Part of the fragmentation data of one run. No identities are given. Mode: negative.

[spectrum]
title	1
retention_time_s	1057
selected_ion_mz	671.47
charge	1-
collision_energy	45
Product m/z      I(rel)
=======================
     104.81        0.61
     105.43        0.63
     105.76        0.61
     143.96        0.65
     163.39        0.85
     167.95        0.61
     168.52        0.68
     230.74        0.67
     315.59        0.66
     671.48        1.00

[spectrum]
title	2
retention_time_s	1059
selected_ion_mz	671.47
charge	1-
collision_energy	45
Product m/z      I(rel)
=======================
     106.38        0.53
     123.78        0.52
     222.80        0.47
     269.44        0.48
     286.78        0.45
     340.57        0.43
     425.54        0.45
     533.92        0.43
     570.64        0.47
     671.46        1.00

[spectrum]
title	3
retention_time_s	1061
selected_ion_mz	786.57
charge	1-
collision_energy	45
Product m/z      I(rel)
=======================
     105.57        0.70
     149.62        0.73
     151.42        0.66
     151.64        0.64
     153.89        0.68
     194.22        0.73
     254.04        0.77
     258.45        0.63
     432.59        0.68
     665.61        1.00

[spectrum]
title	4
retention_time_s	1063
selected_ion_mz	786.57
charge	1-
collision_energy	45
Product m/z      I(rel)
=======================
     104.74        0.57
     144.84        0.59
     173.51        0.59
     175.71        0.64
     251.28        0.61
     265.52        0.55
     275.22        0.61
     276.35        0.64
     573.59        0.60
     740.56        1.00

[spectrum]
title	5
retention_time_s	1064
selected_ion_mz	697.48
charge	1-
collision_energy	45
Product m/z      I(rel)
=======================
     129.57        0.24
     133.87        0.33
     153.92        0.23
     279.24        0.44
     281.25        0.25
     301.87        0.26
     364.61        0.23
     374.43        0.26
     515.15        0.28
     697.48        1.00

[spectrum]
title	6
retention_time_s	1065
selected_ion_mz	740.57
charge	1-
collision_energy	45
Product m/z      I(rel)
=======================
     115.52        0.36
     140.94        0.35
     167.37        0.36
     314.16        0.38
     395.33        0.44
     402.86        0.34
     577.69        0.36
     588.36        0.34
     719.39        0.41
     740.57        1.00

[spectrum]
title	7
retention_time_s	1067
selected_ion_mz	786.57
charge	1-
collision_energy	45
Product m/z      I(rel)
=======================
     100.63        0.79
     106.57        0.82
     114.11        0.83
     176.37        1.00
     195.27        0.79
     390.98        0.85
     589.30        0.81
     617.86        0.79
     740.57        0.83
     746.08        0.78

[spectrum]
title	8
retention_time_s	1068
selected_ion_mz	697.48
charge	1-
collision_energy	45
Product m/z      I(rel)
=======================
     108.73        0.26
     125.32        0.27
     179.35        0.27
     183.54        0.24
     213.66        0.24
     266.92        0.27
     279.24        0.25
     452.58        0.24
     476.09        0.27
     697.48        1.00

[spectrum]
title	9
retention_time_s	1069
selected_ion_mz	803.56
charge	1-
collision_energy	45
Product m/z      I(rel)
=======================
     122.63        0.81
     148.82        0.78
     243.04        1.00
     245.34        0.80
     339.35        0.78
     392.10        0.81
     459.56        0.80
     494.31        0.85
     617.22        0.80
     651.43        0.79

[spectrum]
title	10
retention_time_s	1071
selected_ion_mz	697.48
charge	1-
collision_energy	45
Product m/z      I(rel)
=======================
     110.27        0.32
     131.92        0.37
     165.15        0.32
     179.82        0.36
     251.19        0.33
     281.25        0.38
     293.52        0.36
     457.90        0.34
     640.75        0.34
     697.48        1.00

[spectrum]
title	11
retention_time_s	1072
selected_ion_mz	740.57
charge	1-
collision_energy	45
Product m/z      I(rel)
=======================
     142.52        0.42
     146.02        0.41
     255.14        0.45
     496.64        0.45
     532.31        0.53
     550.88        0.50
     572.35        0.41
     577.18        0.53
     661.21        0.44
     740.56        1.00

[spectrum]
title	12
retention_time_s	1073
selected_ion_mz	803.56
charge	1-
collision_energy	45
Product m/z      I(rel)
=======================
     138.35        0.80
     140.22        1.00
     145.29        0.78
     155.38        0.82
     187.31        0.79
     191.92        0.93
     423.41        0.91
     467.57        0.95
     675.24        0.88
     733.31        0.86

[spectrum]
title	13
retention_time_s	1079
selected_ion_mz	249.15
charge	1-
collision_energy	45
Product m/z      I(rel)
=======================
     114.95        0.84
     125.88        1.00
     144.99        0.85
     148.53        0.90
     180.52        0.87
     221.30        0.98

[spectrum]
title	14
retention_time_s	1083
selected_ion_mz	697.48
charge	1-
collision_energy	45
Product m/z      I(rel)
=======================
     107.55        0.86
     107.92        1.00
     113.16        0.89
     134.13        0.93
     150.42        0.90
     165.04        0.93
     323.07        0.86
     376.05        0.86
     543.46        0.92
     670.55        0.91

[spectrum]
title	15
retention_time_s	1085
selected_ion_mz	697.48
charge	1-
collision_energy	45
Product m/z      I(rel)
=======================
     154.69        0.72
     164.50        0.80
     193.21        0.71
     209.04        1.00
     292.20        0.77
     303.17        0.73
     421.15        0.72
     427.40        0.71
     523.08        0.73
     538.04        0.77

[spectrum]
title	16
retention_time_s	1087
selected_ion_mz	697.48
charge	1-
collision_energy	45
Product m/z      I(rel)
=======================
     109.13        0.61
     131.88        0.64
     205.85        0.68
     215.44        0.74
     289.92        0.65
     309.69        0.74
     419.39        0.61
     476.21        0.68
     534.40        0.65
     697.48        1.00

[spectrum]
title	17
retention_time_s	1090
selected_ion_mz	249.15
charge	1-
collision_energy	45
Product m/z      I(rel)
=======================
     124.04        0.89
     126.03        0.94
     139.80        0.97
     154.57        1.00
     159.64        0.99
     165.41        0.88
     170.91        0.99
     188.10        0.97
     191.86        0.99

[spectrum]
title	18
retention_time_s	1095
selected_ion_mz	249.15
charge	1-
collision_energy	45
Product m/z      I(rel)
=======================
     106.49        0.82
     111.69        0.88
     120.27        0.86
     123.98        0.83
     130.96        0.87
     144.57        0.78
     166.98        0.85
     181.11        0.85
     191.39        0.73
     208.81        1.00

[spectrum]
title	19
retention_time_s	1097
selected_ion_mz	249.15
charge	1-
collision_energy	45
Product m/z      I(rel)
=======================
     118.43        0.42
     127.15        0.40
     132.13        0.39
     167.95        0.45
     183.71        0.42
     186.26        0.39
     230.76        0.47
     232.88        0.48
     242.60        0.46
     249.15        1.00

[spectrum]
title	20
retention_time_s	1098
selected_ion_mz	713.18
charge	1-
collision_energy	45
Product m/z      I(rel)
=======================
     119.38        0.41
     160.05        0.44
     208.93        0.47
     209.33        0.38
     253.26        0.38
     455.86        0.39
     549.54        0.47
     635.15        0.36
     638.10        0.39
     713.18        1.00

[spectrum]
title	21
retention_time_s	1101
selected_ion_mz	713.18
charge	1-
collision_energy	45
Product m/z      I(rel)
=======================
     112.08        0.50
     113.11        0.52
     133.76        0.55
     142.76        0.48
     152.31        0.52
     177.02        0.50
     206.50        0.53
     383.32        0.55
     560.76        0.64
     713.17        1.00

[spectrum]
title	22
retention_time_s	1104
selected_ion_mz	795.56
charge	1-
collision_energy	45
Product m/z      I(rel)
=======================
     108.33        0.85
     125.37        0.80
     167.01        0.84
     173.46        0.78
     201.40        0.88
     256.98        0.79
     386.15        0.94
     397.82        0.78
     406.77        0.83
     795.57        1.00

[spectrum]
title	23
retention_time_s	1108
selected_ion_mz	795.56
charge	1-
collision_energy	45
Product m/z      I(rel)
=======================
     143.49        0.71
     148.21        0.67
     182.05        0.97
     188.87        0.67
     281.07        0.65
     325.04        0.69
     362.93        0.79
     424.46        0.83
     618.50        0.66
     795.56        1.00

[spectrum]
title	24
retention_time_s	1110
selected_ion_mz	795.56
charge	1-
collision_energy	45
Product m/z      I(rel)
=======================
     132.79        0.64
     177.87        0.66
     234.98        0.68
     303.79        0.75
     318.36        0.65
     353.83        0.63
     370.22        0.69
     400.83        0.66
     667.52        0.65
     795.57        1.00

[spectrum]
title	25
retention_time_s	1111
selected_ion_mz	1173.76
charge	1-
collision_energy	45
Product m/z      I(rel)
=======================
     105.56        0.70
     270.49        0.76
     280.77        0.72
     285.22        0.74
     339.09        0.70
     424.86        0.80
     720.29        0.71
     832.11        0.79
    1129.35        1.00
    1173.73        0.96

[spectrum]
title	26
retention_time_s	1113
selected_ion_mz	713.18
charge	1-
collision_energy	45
Product m/z      I(rel)
=======================
     101.86        0.43
     192.57        0.40
     313.52        0.47
     379.42        0.40
     431.97        0.45
     610.10        0.46
     626.36        0.39
     669.19        0.57
     704.81        0.40
     713.18        1.00

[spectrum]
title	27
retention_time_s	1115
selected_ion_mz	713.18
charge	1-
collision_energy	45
Product m/z      I(rel)
=======================
     146.32        0.36
     152.83        0.36
     166.70        0.40
     179.27        0.37
     211.53        0.36
     290.04        0.37
     364.30        0.36
     428.14        0.37
     666.71        0.48
     713.18        1.00

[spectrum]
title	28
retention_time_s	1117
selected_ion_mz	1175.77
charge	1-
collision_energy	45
Product m/z      I(rel)
=======================
     110.04        0.35
     114.55        0.30
     229.83        0.38
     358.47        0.31
     439.31        0.33
     582.27        0.30
     646.96        0.31
     760.73        0.30
    1146.33        0.34
    1175.78        1.00

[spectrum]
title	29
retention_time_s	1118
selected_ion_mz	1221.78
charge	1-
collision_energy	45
Product m/z      I(rel)
=======================
     110.48        0.80
     156.56        0.85
     186.00        0.84
     229.64        0.79
     239.28        0.77
     303.83        0.77
     609.92        1.00
     616.40        0.82
     991.41        0.78
    1060.44        0.94

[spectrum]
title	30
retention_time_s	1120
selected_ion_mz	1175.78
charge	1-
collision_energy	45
Product m/z      I(rel)
=======================
     123.62        0.10
     134.47        0.10
     162.17        0.10
     233.60        0.10
     386.81        0.11
     442.35        0.10
     739.45        0.12
     957.61        0.15
    1129.40        0.10
    1175.78        1.00

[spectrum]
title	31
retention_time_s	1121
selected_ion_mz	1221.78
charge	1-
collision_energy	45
Product m/z      I(rel)
=======================
     105.53        0.72
     160.99        0.83
     165.91        0.74
     232.46        0.70
     267.19        0.72
     428.23        0.75
     635.49        0.87
     870.45        0.77
    1028.03        0.73
    1129.37        1.00

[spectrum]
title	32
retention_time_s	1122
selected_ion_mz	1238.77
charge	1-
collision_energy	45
Product m/z      I(rel)
=======================
     119.43        0.46
     127.15        0.48
     292.42        0.47
     520.27        0.45
     619.63        0.44
     669.87        0.45
     757.84        0.43
     888.58        0.44
    1016.20        0.57
    1129.36        1.00

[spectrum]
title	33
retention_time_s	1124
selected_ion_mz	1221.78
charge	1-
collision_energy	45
Product m/z      I(rel)
=======================
     108.89        0.86
     115.98        0.93
     119.65        0.81
     126.50        0.89
     131.27        0.91
     137.37        0.81
     205.09        0.90
     261.79        0.99
     289.58        1.00
     645.61        0.99

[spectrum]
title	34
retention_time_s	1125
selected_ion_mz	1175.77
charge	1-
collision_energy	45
Product m/z      I(rel)
=======================
     106.84        0.10
     243.26        0.11
     271.79        0.10
     447.66        0.10
     739.45        0.11
     851.35        0.10
     957.59        0.22
    1129.36        0.14
    1163.65        0.10
    1175.77        1.00

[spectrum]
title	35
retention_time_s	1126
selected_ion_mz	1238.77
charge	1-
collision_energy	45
Product m/z      I(rel)
=======================
     118.79        0.84
     156.25        0.77
     170.46        0.99
     199.81        0.80
     205.68        0.79
     376.54        0.78
     432.71        0.83
     725.17        0.84
     811.58        0.78
    1129.32        1.00

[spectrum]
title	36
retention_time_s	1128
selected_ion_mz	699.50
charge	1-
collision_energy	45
Product m/z      I(rel)
=======================
     126.59        0.24
     131.17        0.22
     283.26        0.29
     299.77        0.24
     320.02        0.28
     343.97        0.23
     374.31        0.24
     454.30        0.23
     606.06        0.22
     699.50        1.00

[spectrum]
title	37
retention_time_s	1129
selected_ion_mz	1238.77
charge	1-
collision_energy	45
Product m/z      I(rel)
=======================
     103.04        0.82
     137.31        0.87
     143.61        0.96
     159.99        1.00
     187.04        0.88
     290.25        0.99
     474.08        0.81
     533.96        0.81
     786.05        0.95
    1086.84        0.86

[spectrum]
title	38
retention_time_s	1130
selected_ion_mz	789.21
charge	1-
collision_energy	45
Product m/z      I(rel)
=======================
     105.76        0.34
     110.46        0.33
     116.37        0.33
     139.71        0.33
     157.88        0.33
     160.58        0.32
     198.33        0.41
     521.28        0.34
     726.19        0.35
     789.21        1.00

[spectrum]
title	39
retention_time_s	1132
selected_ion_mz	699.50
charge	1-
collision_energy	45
Product m/z      I(rel)
=======================
     131.22        0.15
     177.07        0.16
     180.95        0.19
     232.40        0.18
     256.48        0.14
     320.51        0.15
     361.38        0.16
     569.98        0.15
     664.66        0.17
     699.50        1.00

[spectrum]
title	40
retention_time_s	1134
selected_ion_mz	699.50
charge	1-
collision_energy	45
Product m/z      I(rel)
=======================
     130.42        0.18
     133.58        0.17
     153.00        0.26
     179.69        0.17
     283.27        0.27
     415.30        0.17
     533.08        0.16
     567.76        0.16
     691.21        0.18
     699.50        1.00

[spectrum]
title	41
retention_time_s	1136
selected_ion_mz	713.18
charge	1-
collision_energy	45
Product m/z      I(rel)
=======================
     117.40        0.89
     277.57        0.81
     293.47        0.82
     441.61        0.83
     454.16        0.81
     503.72        0.80
     543.54        0.86
     669.20        0.90
     671.23        0.95
     713.20        1.00

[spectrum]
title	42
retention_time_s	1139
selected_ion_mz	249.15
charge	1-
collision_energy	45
Product m/z      I(rel)
=======================
     106.01        0.29
     107.76        0.25
     108.05        0.30
     116.29        0.30
     121.46        0.36
     132.90        0.29
     165.20        0.29
     181.21        0.26
     240.06        0.32
     249.15        1.00

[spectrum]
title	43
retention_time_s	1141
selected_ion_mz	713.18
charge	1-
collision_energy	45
Product m/z      I(rel)
=======================
     105.66        0.54
     116.29        0.51
     202.14        0.52
     218.81        0.54
     351.73        0.61
     351.82        0.51
     362.18        0.67
     517.56        0.65
     560.66        0.58
     713.19        1.00

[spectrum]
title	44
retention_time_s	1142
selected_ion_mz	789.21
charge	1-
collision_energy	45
Product m/z      I(rel)
=======================
     172.90        0.39
     185.86        0.45
     289.67        0.43
     406.95        0.41
     450.56        0.43
     482.47        0.50
     723.55        0.40
     789.21        1.00

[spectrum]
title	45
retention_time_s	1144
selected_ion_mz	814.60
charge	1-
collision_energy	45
Product m/z      I(rel)
=======================
     194.63        0.81
     215.53        0.83
     223.06        0.81
     242.67        0.94
     250.93        0.85
     257.26        0.84
     327.68        1.00
     353.33        0.83
     395.26        0.91
     607.91        0.87

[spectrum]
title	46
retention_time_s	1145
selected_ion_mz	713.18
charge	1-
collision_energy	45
Product m/z      I(rel)
=======================
     113.31        0.46
     134.58        0.31
     135.19        0.32
     148.56        0.36
     164.11        0.33
     202.03        0.33
     212.49        0.36
     215.42        0.36
     480.26        0.32
     713.18        1.00

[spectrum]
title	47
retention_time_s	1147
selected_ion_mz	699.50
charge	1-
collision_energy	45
Product m/z      I(rel)
=======================
     101.28        0.37
     114.71        0.37
     153.12        0.39
     158.30        0.34
     160.15        0.36
     161.64        0.37
     284.90        0.36
     609.79        0.40
     674.67        0.34
     699.50        1.00

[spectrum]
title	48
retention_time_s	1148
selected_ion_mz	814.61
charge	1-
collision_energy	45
Product m/z      I(rel)
=======================
     140.61        0.94
     165.65        0.76
     210.16        0.74
     213.63        0.78
     219.69        0.75
     286.62        0.76
     289.43        0.77
     403.92        0.75
     489.13        1.00
     668.59        0.74

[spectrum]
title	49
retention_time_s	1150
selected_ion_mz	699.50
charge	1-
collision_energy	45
Product m/z      I(rel)
=======================
     100.82        0.33
     126.41        0.33
     152.96        0.37
     157.04        0.36
     283.26        0.41
     318.44        0.38
     324.81        0.35
     486.27        0.34
     655.04        0.38
     699.50        1.00

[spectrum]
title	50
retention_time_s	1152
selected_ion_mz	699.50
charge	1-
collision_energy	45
Product m/z      I(rel)
=======================
     114.21        0.23
     157.19        0.26
     170.04        0.25
     190.63        0.25
     217.18        0.25
     218.53        0.23
     283.27        0.25
     351.40        0.24
     630.67        0.28
     699.49        1.00

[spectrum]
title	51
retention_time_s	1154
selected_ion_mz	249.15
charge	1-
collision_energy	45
Product m/z      I(rel)
=======================
     105.06        0.97
     115.01        0.88
     117.49        0.83
     122.79        1.00
     135.93        0.91
     139.79        0.86
     153.47        0.94
     158.24        0.92
     222.05        0.99

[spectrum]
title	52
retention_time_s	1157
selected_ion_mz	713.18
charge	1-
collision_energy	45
Product m/z      I(rel)
=======================
     111.65        0.50
     119.36        0.38
     122.72        0.42
     129.30        0.45
     149.64        0.44
     228.86        0.39
     229.31        0.45
     358.10        0.40
     361.87        0.38
     713.19        1.00

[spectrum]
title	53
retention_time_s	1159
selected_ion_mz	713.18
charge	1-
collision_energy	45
Product m/z      I(rel)
=======================
     100.20        0.38
     130.84        0.37
     197.60        0.39
     209.75        0.36
     212.51        0.36
     220.85        0.43
     316.84        0.40
     323.71        0.36
     669.18        0.47
     713.18        1.00

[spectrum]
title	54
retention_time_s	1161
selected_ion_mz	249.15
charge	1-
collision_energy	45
Product m/z      I(rel)
=======================
     116.68        0.97
     119.97        0.85
     134.08        0.98
     135.62        0.85
     149.00        0.91
     153.27        0.90
     184.72        0.94
     187.16        0.82
     236.74        1.00

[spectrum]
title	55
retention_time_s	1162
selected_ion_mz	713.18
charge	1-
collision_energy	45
Product m/z      I(rel)
=======================
     110.15        0.60
     174.17        0.51
     265.59        0.52
     276.59        0.51
     307.43        0.57
     394.99        0.51
     425.81        0.73
     472.05        0.61
     617.73        0.51
     713.17        1.00

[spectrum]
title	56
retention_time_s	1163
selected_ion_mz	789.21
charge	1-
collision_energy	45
Product m/z      I(rel)
=======================
     106.39        0.39
     123.33        0.36
     152.30        0.34
     239.78        0.38
     257.44        0.32
     297.19        0.34
     369.63        0.34
     515.87        0.34
     533.06        0.35
     789.21        1.00

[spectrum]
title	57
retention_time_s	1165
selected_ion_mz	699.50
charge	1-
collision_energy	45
Product m/z      I(rel)
=======================
     139.68        0.39
     140.80        0.42
     141.38        0.39
     206.50        0.37
     230.83        0.46
     242.24        0.38
     263.87        0.44
     308.50        0.41
     502.11        0.46
     699.50        1.00

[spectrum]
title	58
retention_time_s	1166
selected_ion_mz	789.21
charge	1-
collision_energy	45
Product m/z      I(rel)
=======================
     105.88        0.27
     117.05        0.26
     133.11        0.29
     175.96        0.27
     185.26        0.26
     285.62        0.25
     285.63        0.26
     334.70        0.28
     368.75        0.28
     789.21        1.00

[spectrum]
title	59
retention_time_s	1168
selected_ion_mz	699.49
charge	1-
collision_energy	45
Product m/z      I(rel)
=======================
     113.13        0.48
     126.00        0.49
     140.66        0.52
     159.39        0.48
     238.01        0.51
     276.30        0.61
     329.87        0.56
     452.19        0.49
     559.79        0.56
     699.49        1.00

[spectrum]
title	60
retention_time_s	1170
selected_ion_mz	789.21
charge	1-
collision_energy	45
Product m/z      I(rel)
=======================
     124.04        0.32
     149.38        0.33
     266.85        0.29
     324.14        0.30
     369.94        0.35
     472.00        0.31
     676.83        0.30
     698.36        0.30
     755.84        0.34
     789.21        1.00

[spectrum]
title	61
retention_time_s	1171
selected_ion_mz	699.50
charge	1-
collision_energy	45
Product m/z      I(rel)
=======================
     103.36        0.47
     106.89        0.45
     117.53        0.51
     135.82        0.47
     232.78        0.54
     279.66        0.46
     320.79        0.48
     393.41        0.52
     463.98        0.44
     699.49        1.00

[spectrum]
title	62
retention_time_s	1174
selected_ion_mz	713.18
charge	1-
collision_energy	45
Product m/z      I(rel)
=======================
     153.20        0.35
     221.95        0.39
     264.28        0.36
     278.16        0.32
     324.92        0.32
     513.85        0.32
     591.79        0.32
     640.69        0.34
     669.19        0.42
     713.19        1.00

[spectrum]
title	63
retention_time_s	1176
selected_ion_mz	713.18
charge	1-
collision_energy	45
Product m/z      I(rel)
=======================
     114.03        0.39
     115.03        0.37
     171.59        0.41
     219.52        0.38
     329.92        0.35
     407.80        0.36
     467.74        0.37
     651.28        0.37
     681.89        0.38
     713.18        1.00

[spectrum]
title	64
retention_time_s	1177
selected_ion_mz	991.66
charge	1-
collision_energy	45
Product m/z      I(rel)
=======================
     199.44        0.83
     204.71        0.76
     212.59        0.80
     395.74        0.85
     525.09        0.76
     568.40        0.77
     586.33        0.79
     602.11        0.83
     750.77        1.00

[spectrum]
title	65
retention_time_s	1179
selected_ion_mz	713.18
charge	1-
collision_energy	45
Product m/z      I(rel)
=======================
     119.65        0.46
     161.14        0.45
     185.26        0.46
     203.93        0.55
     216.30        0.51
     225.14        0.46
     268.20        0.47
     501.63        0.50
     562.25        0.55
     713.19        1.00

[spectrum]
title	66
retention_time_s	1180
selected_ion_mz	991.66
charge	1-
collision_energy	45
Product m/z      I(rel)
=======================
     101.44        0.94
     101.80        0.87
     110.65        0.93
     176.78        0.90
     198.08        0.91
     268.56        0.92
     355.20        0.94
     463.29        0.97
     538.67        1.00
     929.44        0.92

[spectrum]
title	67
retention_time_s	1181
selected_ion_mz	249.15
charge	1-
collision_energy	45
Product m/z      I(rel)
=======================
     115.70        0.38
     123.80        0.37
     138.56        0.40
     139.53        0.41
     159.08        0.42
     174.68        0.38
     200.42        0.40
     204.09        0.39
     213.76        0.42
     249.15        1.00

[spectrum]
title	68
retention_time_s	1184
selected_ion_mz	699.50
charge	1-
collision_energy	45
Product m/z      I(rel)
=======================
     106.03        0.39
     161.69        0.43
     165.03        0.40
     177.37        0.40
     235.58        0.40
     300.56        0.41
     446.90        0.42
     568.42        0.43
     634.43        0.43
     699.49        1.00

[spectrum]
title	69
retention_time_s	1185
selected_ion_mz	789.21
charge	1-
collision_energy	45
Product m/z      I(rel)
=======================
     127.79        0.27
     132.50        0.29
     144.83        0.35
     194.31        0.28
     225.62        0.27
     310.21        0.29
     552.00        0.27
     563.13        0.27
     599.29        0.33
     789.22        1.00

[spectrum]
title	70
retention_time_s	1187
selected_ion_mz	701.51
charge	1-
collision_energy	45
Product m/z      I(rel)
=======================
     122.72        0.39
     218.60        0.36
     283.26        0.94
     294.42        0.35
     345.56        0.36
     410.26        0.37
     474.88        0.36
     497.96        0.36
     523.38        0.38
     701.51        1.00

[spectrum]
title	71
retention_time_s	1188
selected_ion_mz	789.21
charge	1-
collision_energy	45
Product m/z      I(rel)
=======================
     113.59        0.26
     126.99        0.27
     152.23        0.31
     170.75        0.26
     228.76        0.27
     255.52        0.28
     274.38        0.29
     440.04        0.33
     544.66        0.37
     789.21        1.00

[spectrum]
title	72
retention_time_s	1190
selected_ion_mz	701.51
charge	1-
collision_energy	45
Product m/z      I(rel)
=======================
     157.55        0.18
     161.54        0.16
     192.18        0.16
     238.60        0.16
     259.35        0.17
     269.44        0.17
     283.27        0.36
     408.53        0.17
     419.25        0.19
     701.51        1.00

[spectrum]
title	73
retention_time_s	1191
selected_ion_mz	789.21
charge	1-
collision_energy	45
Product m/z      I(rel)
=======================
     250.48        0.22
     273.17        0.21
     320.61        0.23
     378.17        0.22
     406.58        0.28
     547.46        0.23
     615.12        0.25
     645.50        0.23
     691.52        0.25
     789.21        1.00

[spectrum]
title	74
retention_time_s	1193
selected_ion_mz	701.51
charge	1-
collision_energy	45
Product m/z      I(rel)
=======================
     120.65        0.15
     143.83        0.13
     220.61        0.18
     283.26        0.43
     350.01        0.14
     419.26        0.31
     490.16        0.13
     629.64        0.14
     633.07        0.16
     701.51        1.00

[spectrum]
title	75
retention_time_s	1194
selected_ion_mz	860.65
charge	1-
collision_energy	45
Product m/z      I(rel)
=======================
     107.85        0.81
     157.41        0.89
     228.08        0.83
     237.80        0.90
     296.25        0.86
     361.27        0.77
     484.76        0.90
     594.83        0.82
     678.26        1.00
     779.52        0.83

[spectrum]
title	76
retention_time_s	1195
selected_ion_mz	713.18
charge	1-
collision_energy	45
Product m/z      I(rel)
=======================
     114.43        0.43
     123.11        0.45
     129.46        0.43
     232.49        0.43
     275.93        0.43
     311.22        0.47
     373.65        0.45
     409.08        0.45
     669.19        0.75
     713.19        1.00

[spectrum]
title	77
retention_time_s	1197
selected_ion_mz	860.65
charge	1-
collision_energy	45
Product m/z      I(rel)
=======================
     119.57        0.88
     124.41        0.89
     223.77        0.98
     232.82        0.95
     289.53        0.92
     521.12        0.90
     540.25        0.95
     547.39        0.93
     550.02        0.84
     688.51        1.00

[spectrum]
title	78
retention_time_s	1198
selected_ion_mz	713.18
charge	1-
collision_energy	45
Product m/z      I(rel)
=======================
     102.70        0.31
     123.52        0.28
     123.69        0.27
     204.00        0.29
     219.33        0.27
     270.75        0.28
     286.19        0.31
     305.80        0.30
     492.68        0.29
     713.18        1.00

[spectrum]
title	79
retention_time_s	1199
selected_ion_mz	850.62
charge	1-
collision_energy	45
Product m/z      I(rel)
=======================
     122.44        0.93
     172.90        0.86
     179.16        0.88
     223.36        0.84
     298.80        0.84
     328.94        0.96
     438.67        0.93
     474.98        0.84
     661.35        1.00
     701.49        0.90

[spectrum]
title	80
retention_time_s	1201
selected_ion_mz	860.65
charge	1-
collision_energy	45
Product m/z      I(rel)
=======================
     104.07        0.76
     109.89        0.80
     161.62        1.00
     178.20        0.88
     193.25        0.80
     209.25        0.76
     278.36        0.91
     584.02        0.81
     798.04        0.65

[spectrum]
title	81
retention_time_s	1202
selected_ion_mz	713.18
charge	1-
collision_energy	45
Product m/z      I(rel)
=======================
     102.34        0.24
     107.58        0.24
     215.56        0.23
     240.17        0.26
     294.13        0.30
     321.49        0.26
     564.39        0.27
     585.13        0.25
     669.17        0.33
     713.18        1.00

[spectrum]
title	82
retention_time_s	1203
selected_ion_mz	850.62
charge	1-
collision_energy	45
Product m/z      I(rel)
=======================
     102.22        0.84
     109.16        0.84
     126.66        0.83
     160.54        0.82
     211.93        1.00
     275.25        0.91
     300.14        0.97
     333.49        0.84
     357.82        0.81
     568.88        0.85

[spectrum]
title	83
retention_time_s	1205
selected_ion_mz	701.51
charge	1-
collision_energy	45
Product m/z      I(rel)
=======================
     112.79        0.23
     117.99        0.29
     120.36        0.23
     130.93        0.23
     158.53        0.24
     158.54        0.23
     164.64        0.23
     283.26        0.63
     419.26        0.33
     701.51        1.00

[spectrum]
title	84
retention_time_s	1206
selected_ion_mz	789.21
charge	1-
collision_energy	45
Product m/z      I(rel)
=======================
     111.02        0.16
     164.08        0.19
     238.56        0.16
     485.28        0.20
     520.48        0.16
     556.30        0.17
     723.84        0.19
     736.76        0.16
     760.76        0.17
     789.21        1.00

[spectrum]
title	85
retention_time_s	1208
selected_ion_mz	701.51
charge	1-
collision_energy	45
Product m/z      I(rel)
=======================
     114.24        0.28
     116.70        0.29
     118.96        0.28
     142.71        0.29
     283.26        0.40
     328.29        0.32
     474.89        0.30
     680.25        0.28
     699.50        0.37
     701.51        1.00

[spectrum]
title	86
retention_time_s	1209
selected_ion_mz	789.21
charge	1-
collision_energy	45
Product m/z      I(rel)
=======================
     142.34        0.16
     170.53        0.16
     171.63        0.20
     173.87        0.16
     248.42        0.15
     265.03        0.18
     291.73        0.16
     414.96        0.18
     559.07        0.14
     789.22        1.00

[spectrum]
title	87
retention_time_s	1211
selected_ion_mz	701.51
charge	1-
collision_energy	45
Product m/z      I(rel)
=======================
     109.74        0.30
     180.42        0.27
     249.62        0.27
     277.33        0.29
     283.27        0.46
     434.20        0.29
     434.44        0.28
     672.54        0.34
     699.50        0.33
     701.51        1.00

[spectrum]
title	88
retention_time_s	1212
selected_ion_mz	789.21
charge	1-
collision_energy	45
Product m/z      I(rel)
=======================
     132.43        0.20
     163.87        0.22
     166.75        0.22
     300.29        0.21
     312.57        0.23
     523.28        0.27
     595.93        0.22
     664.24        0.23
     753.59        0.22
     789.22        1.00

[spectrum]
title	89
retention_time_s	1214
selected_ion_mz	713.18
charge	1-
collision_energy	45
Product m/z      I(rel)
=======================
     102.19        0.26
     104.00        0.35
     104.33        0.29
     155.91        0.28
     248.82        0.29
     293.19        0.26
     595.61        0.30
     668.94        0.27
     669.18        0.62
     713.19        1.00

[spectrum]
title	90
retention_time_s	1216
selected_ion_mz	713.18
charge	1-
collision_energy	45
Product m/z      I(rel)
=======================
     109.00        0.32
     146.96        0.32
     147.92        0.30
     163.40        0.32
     178.25        0.29
     192.56        0.33
     266.22        0.29
     323.01        0.33
     447.86        0.33
     713.18        1.00

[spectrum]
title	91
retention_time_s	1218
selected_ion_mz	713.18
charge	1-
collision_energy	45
Product m/z      I(rel)
=======================
     132.23        0.29
     193.22        0.28
     193.61        0.30
     195.09        0.27
     212.20        0.31
     225.97        0.28
     492.53        0.27
     675.37        0.29
     682.24        0.28
     713.18        1.00

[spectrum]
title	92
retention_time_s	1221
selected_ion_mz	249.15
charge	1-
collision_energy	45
Product m/z      I(rel)
=======================
     114.50        0.96
     118.62        1.00
     139.56        0.97
     144.72        0.86
     193.27        0.92
     226.92        0.90

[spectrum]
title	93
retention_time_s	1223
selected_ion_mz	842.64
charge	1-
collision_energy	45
Product m/z      I(rel)
=======================
     117.35        0.88
     117.53        0.92
     170.61        0.79
     192.03        0.89
     204.87        1.00
     259.88        0.87
     313.36        0.79
     332.80        0.88
     368.93        0.87
     511.53        0.89

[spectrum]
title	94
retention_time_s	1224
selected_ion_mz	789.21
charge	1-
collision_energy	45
Product m/z      I(rel)
=======================
     101.66        0.15
     179.89        0.15
     192.54        0.16
     223.40        0.15
     283.42        0.18
     311.84        0.15
     399.39        0.15
     486.25        0.15
     556.92        0.14
     789.21        1.00

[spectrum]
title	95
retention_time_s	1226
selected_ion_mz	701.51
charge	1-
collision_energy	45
Product m/z      I(rel)
=======================
     154.10        0.40
     199.58        0.37
     266.02        0.42
     283.27        0.47
     287.86        0.36
     291.73        0.43
     355.19        0.42
     411.88        0.45
     504.53        0.36
     701.51        1.00

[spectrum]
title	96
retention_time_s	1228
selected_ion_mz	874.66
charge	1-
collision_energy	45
Product m/z      I(rel)
=======================
     110.45        0.81
     178.84        0.88
     179.68        0.88
     231.13        0.79
     252.36        0.94
     309.46        0.80
     333.42        0.90
     346.96        1.00
     443.05        0.90
     633.98        0.96

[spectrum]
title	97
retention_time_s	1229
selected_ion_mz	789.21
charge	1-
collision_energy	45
Product m/z      I(rel)
=======================
     119.84        0.24
     120.59        0.24
     219.93        0.23
     222.76        0.24
     227.51        0.25
     289.56        0.25
     406.08        0.24
     475.55        0.24
     748.59        0.25
     789.21        1.00

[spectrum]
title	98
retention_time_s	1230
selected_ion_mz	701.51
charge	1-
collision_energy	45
Product m/z      I(rel)
=======================
     151.15        1.00
     160.83        0.80
     175.55        0.76
     277.72        0.81
     289.25        0.87
     299.08        0.92
     314.01        0.79
     335.25        0.83
     427.52        0.83
     585.26        0.85

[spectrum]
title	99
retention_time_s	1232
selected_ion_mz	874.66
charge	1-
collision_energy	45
Product m/z      I(rel)
=======================
     118.83        0.84
     134.02        0.78
     142.28        0.89
     143.53        0.82
     203.94        0.83
     208.70        0.93
     513.29        0.87
     525.92        0.80
     598.77        1.00
     668.82        0.80

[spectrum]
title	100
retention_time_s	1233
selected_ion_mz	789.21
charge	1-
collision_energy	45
Product m/z      I(rel)
=======================
     135.57        0.17
     160.46        0.16
     192.51        0.15
     194.79        0.16
     216.13        0.18
     224.05        0.17
     572.69        0.15
     592.70        0.16
     672.70        0.16
     789.22        1.00

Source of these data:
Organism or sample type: Hevea confusa
Instrument: Thermo LTQ XL
Study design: Latex lipidomes of six Hevea species and varieties were compared to find lipid differences that may underlie latex properties. H. brasiliensis was compared with related Hevea species, using three biological replicates per sample.
Sample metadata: method: negative mode, reversed phase C18; material: latex; sample source: Latex; species: H. confusa; chromatography: Reversed phase; CERI L-column3 C18 Metal-Free column (100 x 2mm, 2µm)
Study: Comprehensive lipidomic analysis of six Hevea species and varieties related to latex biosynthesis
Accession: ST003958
